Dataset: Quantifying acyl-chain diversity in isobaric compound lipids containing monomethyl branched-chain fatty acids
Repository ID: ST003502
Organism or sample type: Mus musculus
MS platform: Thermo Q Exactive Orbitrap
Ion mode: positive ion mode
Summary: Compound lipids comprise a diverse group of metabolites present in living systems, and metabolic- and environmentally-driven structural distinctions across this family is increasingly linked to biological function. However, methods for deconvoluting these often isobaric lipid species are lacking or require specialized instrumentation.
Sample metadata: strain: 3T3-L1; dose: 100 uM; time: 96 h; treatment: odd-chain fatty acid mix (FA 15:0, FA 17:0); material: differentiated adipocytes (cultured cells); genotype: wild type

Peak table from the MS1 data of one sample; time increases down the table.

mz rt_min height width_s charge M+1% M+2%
1500.079 19.98 2.8e5 4 - - -
772.526 19.99 1.5e6 8 1 53 -
757.551 19.99 1.4e6 9 - - -
1484.105 19.99 1.4e6 6 1 98 53
1468.132 19.99 8.5e5 4 1 94 52
1434.091 19.99 4.4e5 5 1 86 -
851.662 19.99 3.8e5 6 - - -
776.557 20.00 2.9e6 7 1 49 -
521.456 20.00 6.5e5 7 1 42 -
1514.116 20.00 4.0e5 7 1 95 96
771.606 20.00 3.5e5 7 - - -
1510.121 20.02 1.5e6 6 1 104 49
556.493 20.02 1.0e6 7 1 54 -
1460.102 20.02 5.8e5 5 1 48 -
1537.136 20.02 4.5e5 5 - - -
1506.077 20.02 3.8e5 6 - - -
285.242 20.02 2.8e5 7 - - -
822.601 20.03 1.0e6 7 1 48 -
782.602 20.03 6.7e5 9 1 52 -
1465.141 20.03 6.1e5 6 - - -
632.524 20.03 3.4e5 10 1 49 -
786.539 20.05 7.6e5 7 - - -
783.071 20.05 3.1e5 9 - - -
591.535 20.06 1.7e6 7 1 48 -
1558.177 20.06 5.3e5 6 1 88 48
799.545 20.06 5.3e5 13 - - -
824.616 20.06 4.8e5 9 1 82 -
1574.196 20.06 3.9e5 8 - - -
547.471 20.08 2.5e6 5 1 29 -
565.483 20.08 5.8e5 6 1 41 -
1162.357 20.08 3.5e5 7 2 115 -
1568.158 20.08 3.4e5 9 1 114 -
552.571 20.08 2.8e5 4 - - -
756.591 20.09 2.2e6 9 1 41 -
1542.144 20.09 1.2e6 8 1 100 52
795.568 20.09 5.0e5 10 - - -
220.694 20.09 4.7e5 9 - - -
1491.178 20.11 1.0e6 6 1 88 61
798.543 20.11 8.3e5 16 - - -
1490.147 20.11 6.8e5 7 - - -
1528.136 20.11 3.0e5 6 1 81 -
753.559 20.12 8.9e5 8 - - -
844.640 20.12 3.7e5 4 - - -
1163.361 20.12 2.8e5 7 - - -
800.546 20.12 2.8e5 14 - - -
780.589 20.13 2.5e6 7 1 47 -
1222.345 20.13 1.1e6 4 1 63 40
1596.195 20.13 7.7e5 6 1 86 61
1552.131 20.13 7.5e5 5 1 127 -
778.571 20.13 5.9e5 7 1 37 -
806.603 20.13 4.0e5 11 1 60 -
1503.117 20.13 3.6e5 5 - - -
523.519 20.13 3.3e5 10 - - -
601.518 20.13 3.1e5 4 - - -
1472.105 20.13 2.8e5 5 1 95 -
762.543 20.15 3.0e6 6 1 64 -
768.553 20.15 2.8e6 10 1 54 -
1220.345 20.15 7.6e5 4 1 120 -
1466.149 20.15 3.2e5 10 - - -
1620.190 20.15 2.8e5 5 - - -
820.643 20.16 2.1e6 7 1 50 -
906.607 20.16 3.3e5 7 1 46 -
832.583 20.18 1.7e6 8 1 49 -
889.580 20.18 5.3e5 5 1 51 -
783.636 20.18 4.6e5 6 1 63 -
728.552 20.18 3.9e5 11 1 46 -
858.598 20.18 3.7e5 6 1 58 -
584.489 20.18 3.6e5 8 - - -
644.523 20.18 2.9e5 5 - - -
629.550 20.19 3.0e6 6 1 43 12
738.543 20.19 2.9e6 8 1 49 -
816.609 20.19 1.0e6 6 1 45 -
814.533 20.19 6.5e5 6 1 61 -
666.640 20.19 3.1e5 5 - - -
560.501 20.21 1.7e6 5 1 38 7
758.604 20.21 1.1e6 5 1 64 -
754.570 20.21 6.3e5 7 1 54 -
625.624 20.21 4.5e5 5 1 46 -
734.511 20.21 4.3e5 6 1 43 -
264.268 20.21 3.6e5 5 - - -
842.625 20.21 3.1e5 6 1 53 -
911.562 20.21 2.9e5 7 1 47 -
639.639 20.21 2.9e5 5 - - -
850.554 20.21 2.8e5 13 1 49 -
684.203 20.22 1.9e6 9 1 59 44
764.574 20.22 1.4e6 12 - - -
610.504 20.22 9.1e5 7 1 44 10
587.465 20.22 3.5e5 8 1 49 -
708.513 20.22 3.2e5 13 1 56 -
776.558 20.23 7.5e5 7 1 50 -
803.543 20.23 4.8e5 9 1 61 18
584.561 20.23 4.4e5 7 1 54 -
722.506 20.23 3.7e5 16 1 39 -
779.603 20.23 3.4e5 5 - - -
692.522 20.25 9.6e5 7 1 56 7
608.525 20.25 6.1e5 12 1 42 -
780.553 20.25 6.0e5 7 1 47 -
757.622 20.26 2.6e6 9 1 39 8
824.616 20.28 2.0e6 8 1 53 16
782.606 20.28 1.5e6 8 1 55 -
766.534 20.28 1.2e6 7 1 49 -
790.572 20.28 5.9e5 4 1 50 -
696.649 20.28 5.2e5 7 1 44 -
435.321 20.28 4.5e5 16 - - -
772.524 20.28 4.4e5 6 1 52 22
1572.194 20.28 3.5e5 6 - - -
824.558 20.28 3.4e5 8 1 51 19
756.554 20.29 1.4e6 9 1 53 -
820.584 20.29 1.3e6 6 1 48 -
727.546 20.29 1.2e6 10 - - -
603.535 20.31 5.5e5 8 1 43 -
662.512 20.31 3.0e5 6 - - -
740.520 20.32 2.8e6 8 1 40 -
728.603 20.32 1.4e6 6 1 43 11
1436.070 20.32 1.1e6 6 1 90 48
710.593 20.32 8.4e5 5 1 46 -
1462.085 20.32 7.1e5 6 1 72 40
818.605 20.32 6.3e5 7 1 53 -
1504.133 20.32 4.1e5 7 1 92 52
1458.055 20.32 4.0e5 5 1 78 38
577.519 20.34 2.7e6 7 1 37 9
546.524 20.34 6.2e5 5 1 42 -
819.658 20.34 6.1e5 7 - - -
805.643 20.34 5.1e5 6 1 46 -
848.616 20.34 4.3e5 5 1 61 -
1554.145 20.34 4.2e5 4 1 70 -
564.535 20.34 4.1e5 6 - - -
1486.084 20.35 2.1e6 5 1 80 44
627.534 20.35 1.4e6 5 1 38 -
869.673 20.35 5.6e5 7 1 46 -
1508.070 20.35 5.1e5 6 1 91 47
1512.101 20.35 5.0e5 6 1 93 -
790.535 20.37 2.6e6 7 1 49 -
1536.099 20.37 1.1e6 5 1 103 52
1456.074 20.37 5.6e5 5 1 105 -
862.632 20.37 4.6e5 5 1 53 -
855.659 20.37 3.9e5 6 1 63 -
1558.083 20.37 2.9e5 8 1 84 -
714.543 20.38 2.4e6 8 1 46 12
809.652 20.38 5.6e5 7 1 43 -
1506.086 20.38 4.1e5 4 1 98 -
822.636 20.38 3.6e5 5 1 46 -
391.257 20.38 2.9e5 16 - - -
733.622 20.39 1.9e6 6 1 49 13
760.528 20.39 7.2e5 6 1 49 -
710.509 20.39 3.5e5 9 1 55 -
1516.133 20.39 3.4e5 9 1 90 54
816.551 20.39 3.2e5 5 1 60 -
796.620 20.41 2.4e6 8 1 55 -
836.615 20.41 1.5e6 7 1 52 -
786.540 20.41 3.7e5 14 - - -
1564.126 20.41 3.1e5 7 1 100 -
1522.180 20.44 1.6e6 6 1 83 46
1542.148 20.44 7.9e5 7 1 78 52
605.550 20.44 6.4e5 9 1 46 -
822.598 20.44 5.2e5 23 - - -
535.472 20.45 1.3e6 6 1 37 -
838.630 20.45 7.5e5 10 1 48 21
1492.164 20.45 6.0e5 5 - - -
1586.209 20.45 6.0e5 6 1 106 43
1574.214 20.45 3.8e5 5 1 114 -
792.589 20.45 3.6e5 8 - - -
1494.179 20.45 3.5e5 5 - - -
1560.195 20.45 3.4e5 8 1 74 -
1570.175 20.47 9.4e5 4 1 100 63
1518.185 20.47 7.8e5 6 1 115 47
834.596 20.47 6.9e5 9 1 68 -
299.258 20.47 6.8e5 6 1 21 -
575.464 20.47 5.9e5 10 1 46 -
864.572 20.47 3.3e5 7 1 54 -
646.540 20.47 2.9e5 7 - - -
570.509 20.48 2.0e6 7 1 54 7
782.568 20.48 1.2e6 9 1 50 -
311.257 20.48 9.7e5 8 1 22 -
1295.365 20.48 9.4e5 5 1 93 84
1294.364 20.48 5.9e5 5 - - -
325.273 20.48 5.9e5 6 1 30 -
797.081 20.48 5.7e5 5 - - -
690.544 20.48 4.4e5 6 1 52 -
1183.381 20.48 3.6e5 5 2 146 -
561.487 20.49 9.8e5 6 1 31 -
540.535 20.49 8.2e5 5 1 45 -
774.696 20.49 6.9e5 7 - - -
579.498 20.49 2.9e5 7 - - -
766.573 20.51 1.2e6 12 1 42 -
601.480 20.51 7.8e5 10 1 34 -
779.575 20.51 5.8e5 9 - - -
1526.153 20.51 4.3e5 4 1 87 -
767.537 20.51 3.3e5 12 - - -
794.605 20.52 2.1e6 7 1 57 -
745.622 20.52 1.8e6 7 - - -
824.616 20.52 1.2e6 6 1 50 -
1500.137 20.52 4.7e5 5 1 75 -
1521.205 20.52 3.7e5 3 - - -
572.488 20.54 4.1e5 6 1 32 -
820.618 20.54 4.1e5 10 1 68 -
778.534 20.55 7.6e5 7 1 52 -
595.588 20.55 4.0e5 8 - - -
585.523 20.55 3.2e5 5 1 39 -
598.504 20.57 3.1e6 8 1 39 9
